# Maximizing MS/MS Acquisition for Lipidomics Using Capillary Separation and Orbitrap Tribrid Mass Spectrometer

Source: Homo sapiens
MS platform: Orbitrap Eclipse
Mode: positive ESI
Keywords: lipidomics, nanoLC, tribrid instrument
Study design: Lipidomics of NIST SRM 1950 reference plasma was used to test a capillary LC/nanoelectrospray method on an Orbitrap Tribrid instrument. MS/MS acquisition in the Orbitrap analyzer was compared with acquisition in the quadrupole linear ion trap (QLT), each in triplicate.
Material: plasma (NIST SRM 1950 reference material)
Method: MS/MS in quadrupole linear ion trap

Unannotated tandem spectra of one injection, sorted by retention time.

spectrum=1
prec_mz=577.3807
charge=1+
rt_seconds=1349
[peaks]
mz=467.2300 int=100
mz=523.3190 int=87
mz=466.2461 int=58
mz=411.2700 int=24
mz=522.2521 int=14
mz=410.3080 int=9
mz=465.3380 int=7
mz=561.4431 int=4
mz=284.9510 int=4
mz=409.1320 int=3
mz=468.0040 int=3
$$$$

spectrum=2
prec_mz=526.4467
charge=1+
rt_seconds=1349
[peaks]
mz=229.1190 int=100
mz=337.3011 int=95
mz=491.4340 int=72
mz=100.0360 int=30
mz=86.0971 int=22
mz=104.1210 int=22
mz=184.0921 int=20
mz=327.3040 int=19
mz=133.0000 int=17
mz=95.0580 int=15
mz=89.0431 int=13
mz=263.1730 int=12
mz=155.1180 int=12
mz=473.4010 int=11
$$$$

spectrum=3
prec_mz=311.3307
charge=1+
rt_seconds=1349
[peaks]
mz=238.9550 int=100
mz=221.1131 int=78
mz=224.9971 int=40
mz=91.0311 int=20
mz=73.0080 int=17
mz=56.9390 int=16
mz=69.0960 int=15
mz=97.0920 int=10
mz=95.0870 int=8
mz=109.0970 int=8
mz=71.0350 int=8
mz=82.9120 int=7
mz=293.2630 int=7
mz=227.0000 int=7
$$$$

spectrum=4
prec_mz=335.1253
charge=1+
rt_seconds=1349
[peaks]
mz=148.9830 int=100
mz=56.9620 int=61
mz=81.0580 int=58
mz=85.0430 int=31
mz=141.1490 int=29
mz=83.0390 int=25
mz=123.1090 int=24
mz=121.1210 int=24
mz=66.9501 int=15
mz=95.0850 int=14
mz=209.1990 int=13
mz=109.0401 int=13
mz=135.0820 int=13
mz=137.0080 int=11
$$$$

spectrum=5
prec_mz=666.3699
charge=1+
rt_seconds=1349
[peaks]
mz=542.4681 int=100
mz=184.0070 int=14
mz=314.1891 int=11
mz=541.3890 int=10
mz=606.2190 int=7
mz=610.6800 int=7
mz=542.9690 int=6
mz=86.9250 int=6
mz=415.5051 int=6
mz=523.3090 int=6
mz=382.3410 int=6
mz=466.1470 int=5
mz=589.0270 int=5
mz=613.5150 int=5
$$$$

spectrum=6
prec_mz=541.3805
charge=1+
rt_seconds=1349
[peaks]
mz=429.3240 int=100
mz=485.3420 int=79
mz=373.1730 int=10
mz=341.3490 int=3
mz=428.8981 int=3
$$$$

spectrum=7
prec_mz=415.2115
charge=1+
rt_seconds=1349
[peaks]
mz=119.1291 int=100
mz=120.1200 int=64
mz=151.0090 int=26
mz=151.9570 int=11
mz=191.0701 int=7
mz=177.0591 int=6
mz=206.1660 int=5
mz=178.0530 int=5
mz=205.1010 int=5
mz=111.0680 int=4
mz=192.1450 int=4
mz=345.8481 int=3
mz=216.1421 int=3
$$$$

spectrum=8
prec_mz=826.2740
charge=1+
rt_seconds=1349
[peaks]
mz=643.5430 int=100
mz=767.5460 int=33
mz=184.0500 int=23
mz=86.0470 int=15
mz=147.0040 int=12
mz=621.4691 int=8
mz=305.2690 int=4
$$$$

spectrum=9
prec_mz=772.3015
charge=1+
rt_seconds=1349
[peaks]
mz=184.1331 int=100
mz=490.0220 int=36
mz=533.9600 int=12
mz=239.0880 int=10
mz=268.2650 int=9
mz=316.3710 int=8
mz=225.0181 int=8
mz=294.2360 int=7
mz=299.0650 int=6
mz=149.0581 int=6
mz=315.3390 int=6
mz=221.0401 int=6
mz=69.0291 int=6
mz=86.0770 int=6
$$$$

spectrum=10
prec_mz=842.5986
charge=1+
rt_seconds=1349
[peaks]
mz=262.2590 int=100
mz=518.5400 int=13
mz=280.2440 int=10
mz=250.2470 int=8
mz=500.5120 int=8
mz=502.5640 int=8
mz=184.0430 int=4
mz=488.5080 int=3
$$$$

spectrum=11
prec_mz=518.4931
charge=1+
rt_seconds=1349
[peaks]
mz=262.2921 int=100
mz=158.9890 int=43
mz=381.3151 int=42
mz=280.2791 int=20
mz=459.2870 int=16
mz=500.4821 int=12
mz=250.2961 int=11
mz=265.2040 int=4
$$$$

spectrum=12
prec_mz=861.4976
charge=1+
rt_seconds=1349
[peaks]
mz=262.2180 int=100
mz=263.2531 int=70
mz=519.5281 int=43
mz=518.5700 int=18
mz=593.4840 int=18
mz=280.2970 int=16
mz=776.6110 int=14
mz=717.5600 int=12
mz=501.5291 int=12
mz=843.6520 int=10
mz=250.2810 int=10
mz=281.2671 int=9
mz=500.5640 int=6
mz=262.7701 int=4
$$$$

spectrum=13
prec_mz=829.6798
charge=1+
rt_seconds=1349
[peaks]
mz=184.0910 int=100
mz=646.5360 int=40
mz=770.5860 int=14
mz=146.9151 int=14
mz=86.0191 int=9
mz=624.5131 int=7
mz=645.5560 int=5
$$$$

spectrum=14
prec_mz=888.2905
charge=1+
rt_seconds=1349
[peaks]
mz=311.3680 int=100
mz=267.3220 int=69
mz=310.3141 int=59
mz=184.1681 int=48
mz=95.0560 int=36
mz=183.1770 int=36
mz=83.0830 int=20
mz=123.1201 int=16
mz=109.9981 int=13
mz=81.0330 int=12
mz=84.0320 int=10
mz=804.5060 int=10
mz=97.0870 int=9
mz=354.8710 int=9
$$$$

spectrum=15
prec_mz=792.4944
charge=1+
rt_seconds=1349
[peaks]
mz=184.1100 int=100
mz=733.5300 int=14
mz=86.0600 int=12
mz=314.3741 int=10
mz=162.9180 int=7
mz=609.4971 int=6
$$$$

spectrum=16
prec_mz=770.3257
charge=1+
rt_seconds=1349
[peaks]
mz=314.3170 int=100
mz=184.0381 int=16
mz=419.0580 int=11
mz=439.0130 int=6
mz=587.4901 int=4
mz=711.5390 int=3
$$$$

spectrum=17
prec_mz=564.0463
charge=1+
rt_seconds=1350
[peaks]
mz=59.9141 int=100
mz=441.0791 int=31
mz=440.7130 int=23
mz=104.0350 int=21
mz=184.0660 int=19
mz=520.0421 int=16
mz=521.8901 int=8
mz=394.0011 int=7
mz=479.7671 int=6
mz=395.2440 int=6
mz=197.0011 int=6
mz=520.4380 int=5
mz=314.2630 int=5
mz=536.0610 int=5
$$$$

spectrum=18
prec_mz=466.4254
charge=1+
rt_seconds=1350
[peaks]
mz=410.2090 int=100
mz=210.2000 int=89
mz=354.2040 int=28
mz=409.2260 int=20
mz=119.1420 int=11
mz=353.4180 int=9
mz=202.0190 int=9
mz=406.3150 int=8
mz=363.0370 int=7
mz=353.0570 int=7
mz=179.0530 int=6
mz=184.0540 int=6
mz=57.0461 int=5
mz=81.0491 int=5
$$$$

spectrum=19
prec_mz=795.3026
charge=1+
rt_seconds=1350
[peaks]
mz=184.0280 int=100
mz=737.6110 int=81
mz=613.5220 int=73
mz=86.0900 int=18
mz=146.8540 int=13
mz=184.9790 int=8
mz=264.2840 int=6
mz=355.3040 int=6
mz=102.0620 int=4
mz=465.2060 int=4
mz=672.5261 int=4
mz=778.4000 int=4
mz=591.3840 int=3
mz=104.0230 int=3
$$$$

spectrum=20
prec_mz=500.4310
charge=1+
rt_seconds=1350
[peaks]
mz=262.2661 int=100
mz=74.0520 int=30
mz=444.2350 int=23
mz=280.3020 int=14
mz=256.2440 int=5
mz=203.1160 int=5
mz=388.1130 int=4
mz=465.5200 int=4
mz=443.1300 int=3
$$$$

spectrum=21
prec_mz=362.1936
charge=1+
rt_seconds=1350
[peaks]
mz=306.1000 int=100
mz=232.0390 int=35
mz=320.0621 int=34
mz=344.2281 int=22
mz=345.1720 int=22
mz=123.1140 int=21
mz=334.0361 int=21
mz=191.9451 int=20
mz=221.1541 int=19
mz=158.9950 int=19
mz=134.9700 int=16
mz=219.8080 int=16
mz=327.1960 int=15
mz=213.9770 int=15
$$$$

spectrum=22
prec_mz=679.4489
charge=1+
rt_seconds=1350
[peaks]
mz=184.1160 int=100
mz=185.0791 int=23
mz=661.4550 int=21
mz=605.5270 int=17
mz=549.3641 int=9
mz=567.3391 int=9
mz=623.4000 int=7
mz=511.1651 int=6
mz=495.2630 int=3
mz=86.0660 int=3
mz=185.9760 int=3
$$$$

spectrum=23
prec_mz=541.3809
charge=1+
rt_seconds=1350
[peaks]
mz=430.3190 int=100
mz=486.3960 int=80
mz=429.2610 int=30
mz=485.3970 int=11
mz=483.2910 int=9
mz=374.1830 int=8
mz=373.2491 int=5
mz=104.1200 int=4
$$$$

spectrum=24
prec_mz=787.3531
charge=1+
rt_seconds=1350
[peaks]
mz=314.3531 int=100
mz=184.0520 int=96
mz=184.9671 int=15
mz=265.1771 int=10
mz=266.1811 int=10
mz=439.0500 int=9
mz=83.0970 int=6
mz=419.0190 int=6
mz=121.0340 int=5
mz=97.1021 int=4
mz=111.0940 int=4
mz=86.0770 int=4
mz=248.2821 int=4
mz=69.0550 int=4
$$$$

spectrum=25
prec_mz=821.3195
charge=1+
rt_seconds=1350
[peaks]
mz=184.0921 int=100
mz=638.5570 int=85
mz=522.0490 int=80
mz=265.2610 int=75
mz=786.3400 int=71
mz=762.4940 int=35
mz=97.1160 int=21
mz=95.0711 int=18
mz=637.4681 int=16
mz=588.0270 int=14
mz=83.0950 int=14
mz=81.0780 int=13
mz=135.0241 int=12
mz=768.2831 int=11
$$$$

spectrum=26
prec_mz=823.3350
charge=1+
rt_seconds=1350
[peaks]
mz=305.9831 int=100
mz=184.0741 int=35
mz=114.1220 int=28
mz=70.9350 int=16
mz=640.5770 int=11
mz=267.2300 int=9
mz=70.0061 int=9
mz=573.8550 int=6
mz=646.4000 int=6
mz=538.5890 int=5
mz=86.0331 int=5
mz=185.0780 int=5
mz=646.8160 int=4
mz=146.9381 int=4
$$$$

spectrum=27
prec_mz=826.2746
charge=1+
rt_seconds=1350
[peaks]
mz=644.5551 int=100
mz=184.0490 int=62
mz=768.6200 int=15
mz=768.2640 int=13
mz=146.9830 int=12
mz=622.5500 int=9
mz=643.5410 int=8
mz=184.8631 int=5
mz=550.4631 int=5
mz=185.1950 int=4
mz=97.0860 int=4
$$$$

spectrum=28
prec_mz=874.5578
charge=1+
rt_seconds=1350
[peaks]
mz=464.3661 int=100
mz=104.1131 int=57
mz=184.0580 int=47
mz=576.3691 int=32
mz=405.2141 int=14
mz=86.0520 int=11
mz=842.5680 int=10
mz=482.4160 int=9
mz=299.1770 int=4
mz=162.9300 int=3
$$$$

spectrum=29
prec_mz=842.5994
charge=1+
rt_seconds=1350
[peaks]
mz=262.2910 int=100
mz=263.2820 int=64
mz=519.5891 int=17
mz=501.5440 int=15
mz=184.0350 int=13
mz=250.2941 int=12
mz=280.2750 int=10
mz=503.4740 int=9
mz=251.2530 int=8
mz=281.2451 int=6
mz=518.5720 int=6
mz=502.4640 int=3
mz=84.9891 int=3
$$$$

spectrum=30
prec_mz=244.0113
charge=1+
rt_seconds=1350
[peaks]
mz=82.9831 int=100
mz=54.9721 int=88
mz=159.9120 int=32
mz=72.9570 int=26
mz=188.0410 int=12
mz=226.1690 int=10
mz=215.8450 int=7
mz=81.0320 int=6
mz=216.1530 int=6
mz=111.9601 int=6
mz=198.0220 int=6
mz=95.0520 int=5
mz=84.8740 int=5
mz=157.9630 int=5
$$$$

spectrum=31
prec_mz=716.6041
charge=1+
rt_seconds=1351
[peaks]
mz=184.0450 int=100
mz=265.2250 int=71
mz=339.2950 int=47
mz=283.2710 int=41
mz=247.2901 int=25
mz=357.2200 int=12
mz=264.1780 int=10
mz=135.1360 int=8
mz=97.0960 int=7
mz=185.1210 int=7
mz=427.7410 int=6
mz=139.0870 int=6
mz=162.9761 int=5
mz=512.0001 int=5
$$$$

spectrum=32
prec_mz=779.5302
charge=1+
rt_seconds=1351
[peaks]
mz=184.0500 int=100
mz=596.4360 int=22
mz=185.1521 int=16
mz=720.5421 int=10
mz=779.5291 int=10
mz=595.5601 int=7
mz=594.4730 int=7
mz=86.0390 int=7
mz=146.9190 int=5
$$$$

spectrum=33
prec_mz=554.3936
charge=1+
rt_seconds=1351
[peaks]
mz=314.2350 int=100
mz=313.2280 int=96
mz=442.2730 int=7
mz=498.2090 int=7
mz=355.1371 int=6
mz=225.0140 int=6
mz=371.1211 int=6
mz=223.1600 int=5
mz=297.0250 int=4
mz=271.0751 int=4
mz=267.1870 int=4
mz=536.3440 int=4
mz=495.5021 int=4
mz=168.9130 int=4
$$$$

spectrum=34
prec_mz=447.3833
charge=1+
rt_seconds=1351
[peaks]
mz=148.9691 int=100
mz=360.9310 int=70
mz=429.3240 int=23
mz=167.0161 int=22
mz=56.9520 int=21
mz=85.0910 int=21
mz=71.0770 int=20
mz=73.0080 int=20
mz=165.0681 int=17
mz=91.0031 int=16
mz=342.9790 int=16
mz=359.0300 int=14
mz=99.0410 int=11
mz=151.0640 int=8
$$$$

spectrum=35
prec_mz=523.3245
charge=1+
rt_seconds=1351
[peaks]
mz=184.0611 int=100
mz=104.1121 int=78
mz=185.0950 int=23
mz=505.3620 int=22
mz=105.0710 int=21
mz=463.3151 int=9
mz=86.1030 int=8
mz=467.2870 int=7
mz=61.9590 int=4
mz=411.4060 int=4
mz=71.0910 int=3
$$$$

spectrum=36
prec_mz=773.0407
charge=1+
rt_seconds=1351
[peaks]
mz=489.9890 int=100
mz=298.9420 int=92
mz=239.0850 int=87
mz=221.0540 int=81
mz=224.9641 int=78
mz=184.1400 int=77
mz=491.2060 int=75
mz=83.0590 int=55
mz=84.9281 int=45
mz=299.9460 int=43
mz=167.0810 int=43
mz=490.7010 int=40
mz=507.8070 int=35
mz=314.1470 int=32
$$$$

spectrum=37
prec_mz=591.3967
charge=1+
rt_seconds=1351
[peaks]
mz=479.3101 int=100
mz=535.3431 int=56
mz=423.0960 int=9
mz=183.9450 int=4
$$$$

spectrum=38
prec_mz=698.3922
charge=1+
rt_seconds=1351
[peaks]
mz=515.4880 int=100
mz=639.5010 int=79
mz=239.0600 int=29
mz=225.0510 int=26
mz=221.0660 int=20
mz=119.1240 int=18
mz=299.0561 int=17
mz=295.1130 int=14
mz=514.4681 int=14
mz=369.1360 int=13
mz=167.0800 int=9
mz=149.0040 int=8
mz=146.8410 int=7
mz=638.4051 int=6
$$$$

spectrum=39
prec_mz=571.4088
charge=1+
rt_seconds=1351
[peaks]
mz=285.2891 int=100
mz=95.0660 int=46
mz=109.0950 int=31
mz=81.0471 int=26
mz=71.0021 int=24
mz=119.1301 int=23
mz=203.1951 int=22
mz=66.9221 int=18
mz=211.1810 int=17
mz=85.0910 int=15
mz=123.0540 int=15
mz=133.0470 int=15
mz=125.0001 int=14
mz=90.9540 int=13
$$$$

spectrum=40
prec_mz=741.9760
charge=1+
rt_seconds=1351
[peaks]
mz=184.0020 int=100
mz=536.7010 int=52
mz=509.8361 int=31
mz=524.2700 int=30
mz=399.0620 int=28
mz=537.1390 int=26
mz=453.0680 int=25
mz=286.0400 int=25
mz=705.9860 int=21
mz=494.9430 int=20
mz=86.0590 int=20
mz=724.1970 int=19
mz=467.7240 int=18
mz=540.4610 int=16
$$$$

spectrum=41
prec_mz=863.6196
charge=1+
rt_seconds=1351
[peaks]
mz=263.2101 int=100
mz=262.2371 int=100
mz=264.2961 int=71
mz=184.0871 int=36
mz=519.5270 int=26
mz=250.1400 int=23
mz=680.8150 int=21
mz=540.3320 int=18
mz=521.5380 int=16
mz=502.5070 int=15
mz=683.4180 int=13
mz=281.0180 int=11
mz=280.2010 int=11
mz=252.1430 int=9
$$$$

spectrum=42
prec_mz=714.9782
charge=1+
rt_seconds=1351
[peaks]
mz=425.8070 int=100
mz=383.7491 int=62
mz=315.3080 int=60
mz=513.8160 int=57
mz=482.9200 int=53
mz=577.9500 int=52
mz=509.9651 int=52
mz=183.9860 int=42
mz=467.7881 int=41
mz=590.9841 int=28
mz=520.8160 int=25
mz=314.2710 int=22
mz=399.8460 int=20
mz=382.3420 int=17
$$$$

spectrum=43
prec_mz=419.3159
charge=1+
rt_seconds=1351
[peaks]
mz=71.0151 int=100
mz=56.9810 int=91
mz=171.0620 int=86
mz=172.0550 int=84
mz=148.9641 int=65
mz=150.0260 int=42
mz=151.0361 int=29
mz=86.0101 int=28
mz=94.9930 int=27
mz=83.0440 int=26
mz=133.0441 int=23
mz=365.1471 int=21
mz=71.9980 int=19
mz=123.1120 int=17
$$$$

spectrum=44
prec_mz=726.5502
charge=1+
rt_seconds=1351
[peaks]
mz=543.5420 int=100
mz=667.5440 int=79
mz=146.9131 int=32
mz=521.4711 int=25
mz=542.4960 int=24
mz=184.0381 int=18
mz=541.5380 int=18
mz=666.4741 int=11
mz=540.5450 int=3
$$$$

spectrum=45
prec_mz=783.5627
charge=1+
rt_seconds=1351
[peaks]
mz=183.9931 int=100
mz=185.0240 int=31
mz=186.0560 int=19
mz=86.0810 int=7
mz=283.9950 int=6
$$$$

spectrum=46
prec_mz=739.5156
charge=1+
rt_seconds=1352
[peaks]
mz=184.0690 int=100
mz=680.4720 int=96
mz=162.8920 int=40
mz=86.0770 int=30
mz=598.5610 int=21
mz=556.4950 int=19
mz=185.0350 int=12
$$$$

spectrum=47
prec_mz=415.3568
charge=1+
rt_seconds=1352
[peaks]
mz=119.0591 int=100
mz=120.0991 int=51
mz=151.0650 int=26
mz=152.0070 int=14
mz=177.1490 int=9
mz=57.0021 int=6
mz=178.0500 int=5
mz=191.1081 int=5
mz=71.0151 int=5
mz=129.0930 int=5
mz=192.1021 int=5
mz=205.1470 int=4
mz=135.0880 int=4
mz=206.2131 int=3
$$$$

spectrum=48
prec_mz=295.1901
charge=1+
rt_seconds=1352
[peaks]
mz=225.0800 int=100
mz=91.0230 int=23
mz=73.0080 int=21
mz=226.9971 int=16
mz=56.9921 int=6
$$$$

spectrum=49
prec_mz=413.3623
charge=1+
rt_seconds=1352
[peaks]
mz=111.0841 int=100
mz=101.0461 int=64
mz=129.0721 int=62
mz=301.1280 int=28
mz=82.9800 int=19
mz=56.9540 int=19
mz=85.0730 int=15
mz=146.9810 int=15
mz=54.9501 int=13
mz=69.0190 int=10
mz=177.0210 int=10
mz=357.6731 int=10
mz=188.9160 int=7
mz=149.0200 int=6
$$$$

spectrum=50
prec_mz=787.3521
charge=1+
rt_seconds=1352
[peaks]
mz=184.1040 int=100
mz=267.2321 int=47
mz=310.2570 int=20
mz=114.0301 int=8
mz=70.9961 int=8
mz=315.3300 int=8
mz=85.9940 int=7
mz=314.3510 int=5
mz=95.1080 int=5
mz=70.0270 int=4
mz=185.1330 int=4
mz=81.1150 int=4
mz=83.0590 int=3
mz=266.2480 int=3
$$$$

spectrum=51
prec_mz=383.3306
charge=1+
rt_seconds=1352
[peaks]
mz=356.7981 int=100
mz=66.9940 int=93
mz=56.9940 int=68
mz=95.1251 int=64
mz=112.9880 int=49
mz=58.9551 int=49
mz=85.0640 int=47
mz=71.0540 int=43
mz=81.0330 int=42
mz=83.0900 int=34
mz=96.0940 int=33
mz=69.0320 int=31
mz=123.1661 int=28
mz=97.0741 int=27
$$$$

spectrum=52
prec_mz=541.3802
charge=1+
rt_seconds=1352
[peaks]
mz=431.2761 int=100
mz=487.2990 int=90
mz=430.2760 int=50
mz=486.3330 int=20
mz=484.2190 int=7
mz=525.5460 int=5
mz=430.8830 int=4
mz=441.3240 int=4
mz=429.4860 int=4
mz=375.3240 int=4
mz=419.2580 int=4
mz=374.0320 int=4
$$$$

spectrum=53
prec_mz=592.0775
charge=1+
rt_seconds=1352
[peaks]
mz=114.0581 int=100
mz=71.0340 int=83
mz=183.9980 int=12
mz=69.9950 int=10
mz=104.0861 int=10
mz=536.3510 int=7
mz=480.4600 int=7
mz=86.0320 int=4
mz=480.1200 int=3
$$$$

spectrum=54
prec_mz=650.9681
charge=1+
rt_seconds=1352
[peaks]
mz=550.9770 int=100
mz=424.8101 int=50
mz=354.8150 int=46
mz=524.0140 int=44
mz=183.9891 int=43
mz=482.1541 int=25
mz=85.9940 int=23
mz=591.8901 int=22
mz=466.9920 int=17
mz=633.2230 int=17
mz=508.7850 int=17
mz=466.6840 int=14
mz=509.1770 int=14
mz=555.8580 int=13
$$$$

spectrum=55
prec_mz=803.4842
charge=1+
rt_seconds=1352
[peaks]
mz=184.0950 int=100
mz=620.5410 int=36
mz=521.3260 int=22
mz=744.4800 int=10
mz=146.9250 int=9
mz=598.4760 int=5
mz=574.4280 int=4
mz=619.4990 int=4
$$$$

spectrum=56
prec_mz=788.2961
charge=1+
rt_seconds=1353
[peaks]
mz=184.0461 int=100
mz=267.2870 int=37
mz=310.3311 int=17
mz=574.1010 int=8
mz=71.0040 int=7
mz=114.0481 int=7
mz=86.0410 int=7
mz=315.3290 int=6
mz=109.1310 int=4
mz=185.0930 int=3
mz=81.0560 int=3
$$$$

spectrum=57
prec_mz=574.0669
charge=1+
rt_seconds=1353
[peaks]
mz=70.0021 int=100
mz=529.9380 int=27
mz=114.0930 int=16
mz=530.2940 int=15
mz=467.7200 int=5
mz=383.7770 int=5
mz=398.8520 int=4
mz=102.0580 int=4
mz=355.9310 int=4
mz=315.2761 int=3
mz=434.3591 int=3
mz=123.0421 int=3
mz=507.7650 int=3
$$$$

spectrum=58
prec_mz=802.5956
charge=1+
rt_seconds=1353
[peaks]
mz=619.5060 int=100
mz=184.0871 int=51
mz=743.5081 int=28
mz=146.9621 int=24
mz=597.5801 int=15
mz=311.2660 int=4
$$$$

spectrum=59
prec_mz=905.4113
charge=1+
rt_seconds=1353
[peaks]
mz=102.0700 int=100
mz=540.5830 int=64
mz=645.3650 int=24
mz=86.1040 int=23
mz=664.5731 int=20
mz=290.8241 int=19
mz=529.3860 int=18
mz=507.4290 int=18
mz=396.0650 int=16
mz=809.6010 int=14
mz=282.1141 int=14
mz=111.0950 int=14
mz=184.1880 int=14
mz=540.2581 int=13
$$$$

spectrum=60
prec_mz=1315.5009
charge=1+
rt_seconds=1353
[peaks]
mz=676.0300 int=100
mz=616.8500 int=76
mz=648.8400 int=34
mz=589.7791 int=21
mz=649.2380 int=14
mz=603.8400 int=12
mz=462.7410 int=10
mz=588.8231 int=10
mz=574.8271 int=9
mz=757.9120 int=9
mz=575.1740 int=8
mz=546.8690 int=8
mz=674.9590 int=8
mz=549.7010 int=8
$$$$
